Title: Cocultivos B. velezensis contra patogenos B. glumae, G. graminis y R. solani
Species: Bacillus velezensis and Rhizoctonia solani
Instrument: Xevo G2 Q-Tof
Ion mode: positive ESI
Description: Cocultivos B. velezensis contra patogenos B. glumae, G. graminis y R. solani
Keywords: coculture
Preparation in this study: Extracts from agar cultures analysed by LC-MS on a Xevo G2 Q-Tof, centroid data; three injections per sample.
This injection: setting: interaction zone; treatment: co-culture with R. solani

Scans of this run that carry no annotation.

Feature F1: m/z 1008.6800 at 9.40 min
strong (>30%): 199.1870 227.1806 229.1233 324.2246 328.1938 342.2336 437.3108 441.2810 455.3155 568.4025

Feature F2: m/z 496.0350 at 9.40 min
strong (>30%): 454.0236 455.0254 456.0225
medium (5-30%): 145.9099 294.9309 326.9254 328.9036 368.9195 400.1232 412.0047

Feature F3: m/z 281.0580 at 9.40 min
strong (>30%): 69.0732 79.0568 81.0743 83.0894 91.0574 93.0743 95.0885 97.0678 97.1049 107.0887

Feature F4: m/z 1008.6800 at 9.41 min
strong (>30%): 86.0996 199.1854 201.1297 227.1821 324.2229 328.1960 342.2301 437.3077 441.2811 455.3168

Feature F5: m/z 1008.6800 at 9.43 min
strong (>30%): 86.0993 199.1860 227.1815 324.2251 328.1893 342.2092 342.2330 437.3074 441.2794 455.3172

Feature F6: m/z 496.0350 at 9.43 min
strong (>30%): 454.0241 456.0212
medium (5-30%): 328.9142 368.9215 370.9218 400.1258 401.1286 455.0265 457.0199 496.0304

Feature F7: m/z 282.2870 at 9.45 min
strong (>30%): 67.0585 69.0739 79.0567 83.0896 93.0732 95.0887 107.0889
medium (5-30%): 97.0712 100.0725 121.1079

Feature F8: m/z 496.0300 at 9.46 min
strong (>30%): 328.8985 454.0226 454.0684 455.0251 456.0151 496.0287
medium (5-30%): 368.9340 400.1172 412.0081 457.0256

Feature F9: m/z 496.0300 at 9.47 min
strong (>30%): 328.8969 400.1250 454.0252 456.0173
medium (5-30%): 93.0743 245.9178 296.9345 329.1480 454.0679 455.0190

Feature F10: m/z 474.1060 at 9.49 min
strong (>30%): 390.0829
medium (5-30%): 292.9815 293.9857 305.9874 306.9960 320.0069 334.0211 348.0342 391.0897 392.0816

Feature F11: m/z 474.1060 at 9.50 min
strong (>30%): 390.0843
medium (5-30%): 291.9713 292.9795 293.9865 305.9874 320.0042 334.0214 391.0850 392.0779
weak (<5%): 252.9554

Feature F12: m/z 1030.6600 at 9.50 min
strong (>30%): 1030.6565
medium (5-30%): 707.4411 786.4745 917.5657
weak (<5%): 463.2561 594.3574 714.4903 787.4715 918.5437 1012.6443

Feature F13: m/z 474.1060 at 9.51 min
strong (>30%): 390.0845
medium (5-30%): 291.9736 292.9810 305.9919 334.0207 348.0357 391.0857 392.0856
weak (<5%): 293.9918 320.0084

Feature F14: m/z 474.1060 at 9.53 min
strong (>30%): 390.0847
medium (5-30%): 291.9742 292.9818 293.9846 305.9906 334.0204 348.0349 391.0880 392.0849
weak (<5%): 320.0066

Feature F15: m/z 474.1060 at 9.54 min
strong (>30%): 390.0856
medium (5-30%): 252.9594 291.9697 292.9812 293.9869 305.9918 334.0190 348.0370 391.0866 392.0851

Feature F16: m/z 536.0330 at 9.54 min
strong (>30%): 211.1173 307.9301 395.9554 396.9071 397.9037 437.3709 468.0470 494.0351 496.0198
medium (5-30%): 323.9724

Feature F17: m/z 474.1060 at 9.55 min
strong (>30%): 390.0851
medium (5-30%): 291.9732 292.9807 305.9892 334.0223 348.0353 391.0868 392.0809
weak (<5%): 293.9850 320.0076

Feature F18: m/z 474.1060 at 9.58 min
strong (>30%): 390.0851
medium (5-30%): 292.9816 293.9861 305.9878 334.0218 348.0386 391.0865 392.0864
weak (<5%): 252.9576

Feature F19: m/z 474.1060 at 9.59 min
strong (>30%): 390.0847
medium (5-30%): 252.9604 292.9796 293.9828 305.9914 320.0089 334.0189 391.0898 392.0817
weak (<5%): 138.9950

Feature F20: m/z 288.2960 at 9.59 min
strong (>30%): 176.0676 177.0727 203.0770 204.0870 232.0834
medium (5-30%): 77.0420 105.0376 151.0593 154.0347 178.0771

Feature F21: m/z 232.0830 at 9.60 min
strong (>30%): 151.0583 176.0671 177.0723 203.0789 204.0842
medium (5-30%): 126.0363 175.0586 201.0639 202.0697 232.0814

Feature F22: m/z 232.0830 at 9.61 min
strong (>30%): 151.0584 176.0670 177.0724 203.0785
medium (5-30%): 126.0390 150.0508 175.0584 202.0710 204.0850 232.0816

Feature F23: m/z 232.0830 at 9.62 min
strong (>30%): 151.0591 176.0669 177.0719 203.0788
medium (5-30%): 150.0487 152.0639 201.0629 202.0703 204.0852 232.0811

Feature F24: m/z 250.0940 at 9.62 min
strong (>30%): 176.0672 177.0732 203.0784 204.0861
medium (5-30%): 77.0422 105.0375 151.0582 178.0815 202.0709 232.0841

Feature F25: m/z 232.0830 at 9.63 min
strong (>30%): 151.0580 176.0675 177.0722 203.0782
medium (5-30%): 152.0628 175.0593 178.0741 202.0697 204.0851 232.0826

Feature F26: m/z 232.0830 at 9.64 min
strong (>30%): 151.0591 176.0669 177.0713 203.0782 204.0861
medium (5-30%): 126.0368 152.0625 175.0611 202.0708 232.0814

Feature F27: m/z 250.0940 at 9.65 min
strong (>30%): 176.0672 177.0731 203.0782 204.0859
medium (5-30%): 104.0537 105.0374 151.0587 178.0799 202.0713 232.0821

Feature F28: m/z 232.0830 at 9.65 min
strong (>30%): 151.0578 176.0677 177.0717 203.0773
medium (5-30%): 77.0416 150.0509 175.0598 202.0744 204.0854 232.0813

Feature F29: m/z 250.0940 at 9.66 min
strong (>30%): 151.0588 176.0672 177.0727 203.0792 204.0849
medium (5-30%): 105.0382 152.0664 178.0806 202.0715 232.0802

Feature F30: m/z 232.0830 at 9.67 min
strong (>30%): 176.0679 177.0737 203.0786
medium (5-30%): 151.0575 152.0612 175.0599 178.0737 202.0696 204.0833 232.0850

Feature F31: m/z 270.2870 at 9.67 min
strong (>30%): 102.0952 140.9724 151.0656 176.0662 177.0733 203.0807 204.0876 232.0818 270.2869
medium (5-30%): 88.0790

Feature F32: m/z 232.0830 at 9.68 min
strong (>30%): 151.0585 176.0663 203.0773
medium (5-30%): 175.0580 177.0708 178.0794 201.0499 204.0665 204.0869 232.0836

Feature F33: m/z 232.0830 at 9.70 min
strong (>30%): 151.0591 176.0661 203.0779 204.0869
medium (5-30%): 77.0448 126.0377 177.0641 177.0751 202.0686 218.0999

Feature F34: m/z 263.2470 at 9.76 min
strong (>30%): 67.0591 79.0589 81.0747 91.0464 91.0585 93.0728 95.0902 105.0740 109.1062 133.1041

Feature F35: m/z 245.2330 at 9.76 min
strong (>30%): 79.0571 91.0560 105.0746 124.0907
medium (5-30%): 95.0911 107.0659 119.0914 121.1030 133.1032 147.1236

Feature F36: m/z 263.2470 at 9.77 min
strong (>30%): 67.0561 79.0567 81.0735 91.0582 93.0742 95.0893 105.0728 107.0899
medium (5-30%): 77.0424 109.1040

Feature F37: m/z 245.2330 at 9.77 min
strong (>30%): 91.0571 105.0729 124.0916
medium (5-30%): 77.0377 93.0716 95.0885 117.0727 119.0897 131.0883 148.0888

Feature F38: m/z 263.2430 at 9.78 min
strong (>30%): 77.0429 79.0578 81.0734 91.0581 93.0729 95.0904 105.0750 107.0877 109.1038 119.0891

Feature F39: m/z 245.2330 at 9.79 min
strong (>30%): 91.0569 105.0723 119.0823 124.0912
medium (5-30%): 79.0592 95.0880 107.0907 119.0911 133.1054 161.1321

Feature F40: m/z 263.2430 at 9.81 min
strong (>30%): 67.0572 77.0423 79.0584 81.0745 91.0567 93.0717 95.0894 105.0739 107.0905 109.1056

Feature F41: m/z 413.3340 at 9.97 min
strong (>30%): 413.3302
medium (5-30%): 116.0552 170.0726 326.9689
weak (<5%): 88.0277 142.0852 144.0231 212.2455 217.1249 328.0900

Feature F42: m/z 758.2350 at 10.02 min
strong (>30%): 147.0698 281.0576 341.0276
medium (5-30%): 149.0485 207.0398 221.0895 282.0601 326.9714 327.9739 342.0258

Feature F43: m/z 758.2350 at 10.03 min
strong (>30%): 147.0693 221.0891 281.0584 341.0269
medium (5-30%): 149.0511 207.0389 267.0059 282.0579 326.9734 342.0251

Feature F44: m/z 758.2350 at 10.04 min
strong (>30%): 147.0685 281.0576 341.0237
medium (5-30%): 149.0483 207.0376 221.0871 267.0069 282.0636 326.9721 342.0261

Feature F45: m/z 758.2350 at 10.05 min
strong (>30%): 147.0716 221.0896 281.0587 341.0234
medium (5-30%): 149.0484 207.0366 282.0587 324.9943 326.9744 415.0471

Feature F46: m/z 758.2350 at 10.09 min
strong (>30%): 147.0699 281.0573 341.0267
medium (5-30%): 149.0495 207.0395 221.0881 267.0076 282.0588 326.9742 342.0306

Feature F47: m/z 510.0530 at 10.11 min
strong (>30%): 368.9165 426.0271 468.0392 470.0292
medium (5-30%): 339.9147 370.9149 414.1395 425.9388 427.0280 428.0130

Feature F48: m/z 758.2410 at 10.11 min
strong (>30%): 147.0699 149.0495 281.0578 341.0246
medium (5-30%): 207.0388 221.0898 267.0051 282.0586 326.9744 342.0212

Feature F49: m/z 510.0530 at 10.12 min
strong (>30%): 426.0262 468.0393 470.0291
medium (5-30%): 326.9118 328.8967 415.1415 427.0309 428.0224 471.0374 510.0455

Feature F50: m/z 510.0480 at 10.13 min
strong (>30%): 328.8963 426.0265 468.0395 470.0338 510.0541
medium (5-30%): 368.9199 414.1391 427.0316 428.0262 469.0418

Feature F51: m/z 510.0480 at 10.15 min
strong (>30%): 468.0388 470.0351 510.0541
medium (5-30%): 328.9058 368.9238 370.9175 414.1364 426.0239 428.0236 471.0417

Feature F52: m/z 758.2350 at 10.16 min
strong (>30%): 147.0699 281.0576 341.0237
medium (5-30%): 149.0486 207.0363 221.0910 282.0596 324.9948 326.9686 342.0251

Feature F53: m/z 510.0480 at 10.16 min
strong (>30%): 414.1371 426.0260 468.0406 470.0333 510.0481
medium (5-30%): 86.0981 328.9015 368.9195 427.0326 428.0275

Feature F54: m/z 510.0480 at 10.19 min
strong (>30%): 86.1005 199.1856 201.1274 328.9053 414.1446 426.0260 468.0415 470.0362
medium (5-30%): 84.0479 510.0535

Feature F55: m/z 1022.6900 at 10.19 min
strong (>30%): 86.0998 199.1862 227.1808 328.1948 338.2400 342.2125 356.2498 441.2797 451.3287 469.3351

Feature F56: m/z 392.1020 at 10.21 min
strong (>30%): 141.9835 266.9785 392.1010
medium (5-30%): 183.9961 224.9662 225.9708 248.9652 306.9971 350.0894 374.0844

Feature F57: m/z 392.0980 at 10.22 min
strong (>30%): 141.9828 392.1013
medium (5-30%): 143.9771 165.9878 183.9939 224.9643 248.9682 266.9797 306.9955 350.0860

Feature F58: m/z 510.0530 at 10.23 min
strong (>30%): 84.0484 86.1004 102.0570 199.1864 426.0246 468.0434
medium (5-30%): 185.1675 201.1304 414.1394 470.0343

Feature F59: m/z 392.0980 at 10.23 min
strong (>30%): 141.9818 224.9635 350.0907 392.1006
medium (5-30%): 98.0089 183.9940 248.9650 266.9751 306.9993 374.0886

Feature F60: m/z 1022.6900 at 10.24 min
strong (>30%): 86.0996 199.1860 227.1803 328.1936 338.2396 356.2490 441.2801 451.3245 469.3371 685.4622

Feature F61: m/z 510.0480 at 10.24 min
strong (>30%): 86.1005 199.1824 201.1284 468.0420
medium (5-30%): 84.0490 102.0578 227.1812 328.8992 426.0276 470.0312

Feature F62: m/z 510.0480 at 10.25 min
strong (>30%): 84.0473 86.0997 199.1855 201.1292 426.0275 468.0417 470.0327
medium (5-30%): 227.1833 414.1401 428.0248

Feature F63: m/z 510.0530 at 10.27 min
strong (>30%): 86.0995 201.1283 368.9269 426.0284 468.0293 470.0285 510.0511
medium (5-30%): 102.0587 328.9038 428.0244

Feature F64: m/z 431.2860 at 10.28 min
strong (>30%): 431.2850
medium (5-30%): 138.9944 287.1562 287.1737
weak (<5%): 95.0918 105.0724 123.0389 191.0095 269.1397 288.1803

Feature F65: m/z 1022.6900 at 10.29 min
strong (>30%): 86.0997 199.1859 227.1818 328.1927 338.2397 342.2094 356.2512 441.2834 451.3296 685.4612

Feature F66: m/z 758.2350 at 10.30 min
strong (>30%): 221.0909 281.0582 341.0254
medium (5-30%): 147.0712 149.0485 207.0423 267.0052 282.0601 326.9744 342.0249

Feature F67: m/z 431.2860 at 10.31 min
strong (>30%): 287.1684 431.2854
medium (5-30%): 288.1728
weak (<5%): 91.0562 120.9817 138.9892 229.1263 247.1417

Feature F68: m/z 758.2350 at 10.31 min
strong (>30%): 147.0700 221.0891 281.0588 341.0245
medium (5-30%): 149.0502 207.0359 282.0590 283.0575 326.9759 342.0237

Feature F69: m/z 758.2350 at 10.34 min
strong (>30%): 147.0707 281.0582 341.0255
medium (5-30%): 73.0499 149.0494 207.0377 221.0923 282.0593 326.9738 342.0231

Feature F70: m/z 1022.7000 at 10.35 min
strong (>30%): 86.1001 199.1846 201.1278 227.1805 328.1930 338.2387 342.2098 356.2498 441.2835 469.3366

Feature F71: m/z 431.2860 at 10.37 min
strong (>30%): 287.1686 431.2843
medium (5-30%): 288.1751
weak (<5%): 91.0593 138.9902 149.0266 229.1250 289.0994 302.0589 326.9753

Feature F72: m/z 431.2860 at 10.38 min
strong (>30%): 287.1693 431.2856
medium (5-30%): 149.0266 288.1720 392.1242
weak (<5%): 77.0426 138.9959 229.1264 245.1221 301.0454

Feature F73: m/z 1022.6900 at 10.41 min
strong (>30%): 199.1854 201.1284 227.1813 328.1933 338.2394 356.2501 441.2792 451.3265 469.3378 685.4629

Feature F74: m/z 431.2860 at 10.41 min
strong (>30%): 149.0291 287.1671 431.2842
medium (5-30%): 129.0748 149.0147 165.1180 238.0881 288.1611 300.0417 302.0634

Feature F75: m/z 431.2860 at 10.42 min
strong (>30%): 149.0267 287.1668 431.2818
medium (5-30%): 91.0586 120.9725 266.9823 274.0665 286.0462 301.0549 313.1698

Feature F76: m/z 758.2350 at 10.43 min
strong (>30%): 147.0702 221.0911 281.0574 341.0257
medium (5-30%): 149.0507 207.0370 267.0054 282.0580 326.9745 342.0243

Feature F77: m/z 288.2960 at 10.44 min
strong (>30%): 88.0782 288.2976
medium (5-30%): 70.0665 96.0931 98.0973 102.0964 106.0908 257.9258 258.1391
weak (<5%): 88.0989

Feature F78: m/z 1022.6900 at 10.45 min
strong (>30%): 199.1852 201.1290 227.1816 328.1947 338.2384 342.2094 356.2508 441.2814 451.3260 469.3362

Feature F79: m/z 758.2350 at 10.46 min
strong (>30%): 281.0576 341.0274
medium (5-30%): 147.0702 149.0491 207.0373 221.0890 267.0059 282.0590 326.9757 342.0263

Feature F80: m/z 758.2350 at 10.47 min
strong (>30%): 147.0710 281.0582 341.0258
medium (5-30%): 149.0499 207.0373 221.0901 282.0569 283.0556 326.9731 342.0295

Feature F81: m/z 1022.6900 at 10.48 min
strong (>30%): 86.1005 199.1857 201.1274 227.1808 229.1268 338.2425 356.2529 441.2816 451.3230 469.3296

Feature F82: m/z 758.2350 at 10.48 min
strong (>30%): 147.0709 281.0578 341.0251
medium (5-30%): 149.0496 207.0384 221.0909 267.0058 282.0586 326.9727 342.0255

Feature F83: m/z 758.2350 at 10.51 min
strong (>30%): 147.0696 281.0578 341.0260
medium (5-30%): 149.0483 207.0367 221.0900 267.0077 282.0597 326.9744 342.0283

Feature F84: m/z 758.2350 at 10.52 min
strong (>30%): 281.0573 341.0248
medium (5-30%): 147.0703 149.0495 207.0385 221.0902 267.0077 282.0587 326.9739 342.0245

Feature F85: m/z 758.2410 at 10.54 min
strong (>30%): 147.0704 221.0901 281.0575 341.0258
medium (5-30%): 149.0501 207.0383 267.0052 282.0592 326.9749 415.0495

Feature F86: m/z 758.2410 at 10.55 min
strong (>30%): 147.0692 281.0586 341.0262
medium (5-30%): 149.0500 207.0387 221.0895 267.0061 282.0583 326.9744 355.0757

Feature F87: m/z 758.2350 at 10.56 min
strong (>30%): 281.0578 341.0266
medium (5-30%): 147.0702 149.0494 207.0385 221.0903 267.0024 282.0587 326.9743 342.0269

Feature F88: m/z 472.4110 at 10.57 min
strong (>30%): 86.0631 188.1330 292.3040 293.3056 310.3185 334.3176
medium (5-30%): 79.0585 95.0894 132.0679 311.3209

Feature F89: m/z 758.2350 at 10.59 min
strong (>30%): 281.0579 341.0261
medium (5-30%): 147.0704 149.0500 207.0398 221.0897 267.0054 282.0597 326.9721 342.0271

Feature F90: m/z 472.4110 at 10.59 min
strong (>30%): 86.0628 132.0714 188.1350 292.3099 293.3015 298.3228 304.3080 310.3159 322.3156 334.3150

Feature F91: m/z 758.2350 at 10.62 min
strong (>30%): 147.0696 281.0594 341.0246
medium (5-30%): 149.0498 207.0382 221.0904 267.0058 282.0594 283.0563 326.9737

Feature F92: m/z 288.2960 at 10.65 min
strong (>30%): 88.0807 106.0895
medium (5-30%): 70.0688 78.9810 88.0744 116.0570 158.9536 229.1342 244.2734 250.9736

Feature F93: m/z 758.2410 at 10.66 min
strong (>30%): 147.0709 281.0579 341.0247
medium (5-30%): 149.0499 207.0393 221.0901 267.0057 282.0587 326.9753 355.0739

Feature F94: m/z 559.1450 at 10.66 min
strong (>30%): 559.1443
medium (5-30%): 149.0296 371.0235 489.3359
weak (<5%): 107.0911 130.0632 188.1335 269.0236 308.3053 345.3205

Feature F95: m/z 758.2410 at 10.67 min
strong (>30%): 147.0698 281.0581 341.0251
medium (5-30%): 149.0499 207.0373 221.0898 267.0056 282.0586 326.9740 342.0268

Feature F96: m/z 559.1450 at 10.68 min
strong (>30%): 559.1402
medium (5-30%): 89.0673 145.1021 377.2289 486.3018
weak (<5%): 69.0745 101.0630 195.0665 202.0532 304.0121

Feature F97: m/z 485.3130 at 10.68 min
strong (>30%): 485.3117
medium (5-30%): 83.0854 161.0599 268.1866 290.0424 373.3785 394.2638 441.3265 443.2750 443.6705

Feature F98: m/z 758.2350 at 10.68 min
strong (>30%): 281.0589 341.0265
medium (5-30%): 147.0692 149.0499 207.0386 221.0900 267.0046 282.0599 326.9755 342.0259

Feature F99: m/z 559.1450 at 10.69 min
strong (>30%): 559.1484
medium (5-30%): 79.0554 89.0547 133.0906 145.1042 264.1387 274.1263 351.1448
weak (<5%): 93.0721 419.2441

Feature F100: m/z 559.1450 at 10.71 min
strong (>30%): 559.1480
medium (5-30%): 81.0754 89.0639 91.0604 93.0740 144.0779 188.1347 299.0760 308.2323 441.3343

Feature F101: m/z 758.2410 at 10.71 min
strong (>30%): 147.0696 281.0577 341.0261
medium (5-30%): 149.0503 207.0387 221.0893 282.0577 283.0553 326.9728 415.0464

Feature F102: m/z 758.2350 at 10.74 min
strong (>30%): 281.0577 341.0251
medium (5-30%): 147.0702 149.0500 207.0379 221.0904 267.0077 282.0590 326.9731 342.0253

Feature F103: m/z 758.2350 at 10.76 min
strong (>30%): 147.0704 281.0580 341.0262
medium (5-30%): 149.0496 207.0372 221.0898 267.0060 282.0568 326.9735 342.0279

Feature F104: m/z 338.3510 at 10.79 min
strong (>30%): 69.0715 79.0572 81.0723 83.0894 93.0730 95.0880 97.1044 107.0912 121.1038 135.1198

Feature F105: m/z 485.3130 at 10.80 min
strong (>30%): 485.3128
medium (5-30%): 84.0508 130.0283 237.1793 239.1104 240.1167 275.0071 326.3227 393.2557 408.0002

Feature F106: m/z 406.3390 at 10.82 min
strong (>30%): 360.3344
medium (5-30%): 127.0583 137.0599 171.0869 177.0422 225.1018 227.1914 264.2783 299.1823 361.3401

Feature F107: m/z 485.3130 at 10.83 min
strong (>30%): 485.3085
medium (5-30%): 84.0468 108.0790 228.0215 239.1129 254.1325 338.2377 387.1078 393.2451 407.2716

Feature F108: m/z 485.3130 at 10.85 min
strong (>30%): 148.0950 485.3127
medium (5-30%): 91.0591 93.0713 97.0697 103.0903 154.0897 161.0583 199.1558 339.2241

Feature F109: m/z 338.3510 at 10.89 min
strong (>30%): 69.0719 79.0579 81.0741 83.0889 93.0741 95.0884 97.1046 107.0883 109.1043 121.1049

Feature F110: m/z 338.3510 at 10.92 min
strong (>30%): 69.0736 79.0585 81.0722 83.0880 93.0736 95.0903 97.0681 97.1057 109.1051
medium (5-30%): 107.0893

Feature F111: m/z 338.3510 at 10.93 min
strong (>30%): 69.0730 79.0591 81.0731 83.0884 91.0579 93.0736 95.0885 97.1041 107.0878 121.1059

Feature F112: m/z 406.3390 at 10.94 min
strong (>30%): 141.9842 224.9615 267.9814 307.0003 320.0100 360.3295 364.0960 364.1141 365.0921 388.1045

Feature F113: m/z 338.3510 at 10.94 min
strong (>30%): 69.0736 79.0588 81.0733 83.0888 91.0552 93.0740 95.0890 97.1038 107.0895 121.1044

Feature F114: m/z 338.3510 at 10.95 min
strong (>30%): 69.0732 81.0732 83.0882 91.0580 93.0733 95.0873 97.0680 97.1041 107.0881 109.1037

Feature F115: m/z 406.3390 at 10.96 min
strong (>30%): 141.9817 183.9948 264.9850 266.9806 306.9936 319.9981 322.0056 360.3253 364.0970 365.1040

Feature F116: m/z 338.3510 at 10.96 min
strong (>30%): 69.0727 79.0581 81.0740 83.0893 91.0586 93.0732 95.0898 97.1031 107.0889 109.1043

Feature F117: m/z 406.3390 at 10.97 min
strong (>30%): 98.0090 141.9810 224.9647 266.9796 306.9983 320.0001 360.3242 364.1104
medium (5-30%): 234.9889 279.7317

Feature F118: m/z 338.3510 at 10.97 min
strong (>30%): 69.0723 79.0584 81.0732 83.0887 91.0587 93.0731 95.0894 97.1055 100.0794 107.0881
